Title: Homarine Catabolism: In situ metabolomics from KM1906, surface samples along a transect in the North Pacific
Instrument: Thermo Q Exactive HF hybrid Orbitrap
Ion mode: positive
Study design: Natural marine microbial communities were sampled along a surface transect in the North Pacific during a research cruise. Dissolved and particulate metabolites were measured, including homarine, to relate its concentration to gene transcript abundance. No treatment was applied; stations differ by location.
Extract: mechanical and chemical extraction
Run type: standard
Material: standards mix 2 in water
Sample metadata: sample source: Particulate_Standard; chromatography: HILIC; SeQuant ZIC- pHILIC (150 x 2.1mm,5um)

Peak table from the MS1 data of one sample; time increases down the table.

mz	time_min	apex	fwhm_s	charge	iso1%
246.097	12.10	2.1e4	8	-	-
638.057	12.11	7.3e4	12	-	-
350.958	12.11	5.7e4	17	-	-
356.994	12.11	5.2e4	10	-	-
476.914	12.11	3.4e4	15	-	-
764.012	12.11	2.4e4	12	-	-
425.267	12.11	2.3e4	5	-	-
122.060	12.11	2.2e4	29	-	-
376.954	12.13	3.7e4	14	-	-
454.932	12.13	3.1e4	14	-	-
115.076	12.13	2.6e4	27	-	-
434.971	12.13	2.6e4	7	-	-
250.998	12.14	1.1e5	15	-	-
274.932	12.14	6.4e4	22	-	-
277.093	12.14	5.0e4	13	-	-
335.064	12.14	2.6e4	19	-	-
266.173	12.14	2.4e4	40	-	-
399.145	12.16	1.2e5	44	1	21
134.045	12.16	4.9e4	37	-	-
120.066	12.16	2.8e4	35	-	-
296.989	12.16	2.6e4	9	-	-
178.972	12.16	2.6e4	16	-	-
552.872	12.16	2.5e4	16	-	-
259.043	12.16	2.5e4	16	-	-
536.166	12.16	2.3e4	6	-	-
241.059	12.16	2.2e4	18	-	-
203.139	12.16	2.2e4	70	-	-
324.988	12.17	9.4e4	16	-	-
359.002	12.17	4.3e4	13	-	-
209.154	12.17	2.7e4	33	-	-
235.081	12.17	2.5e4	18	-	-
166.966	12.17	2.5e4	90	-	-
139.075	12.17	2.4e4	10	-	-
380.984	12.17	2.3e4	8	-	-
252.144	12.17	2.2e4	44	-	-
272.970	12.19	1.3e5	159	-	-
64.017	12.19	8.0e4	124	-	-
474.894	12.19	6.3e4	50	-	-
385.990	12.19	3.2e4	6	-	-
147.024	12.19	2.5e4	12	-	-
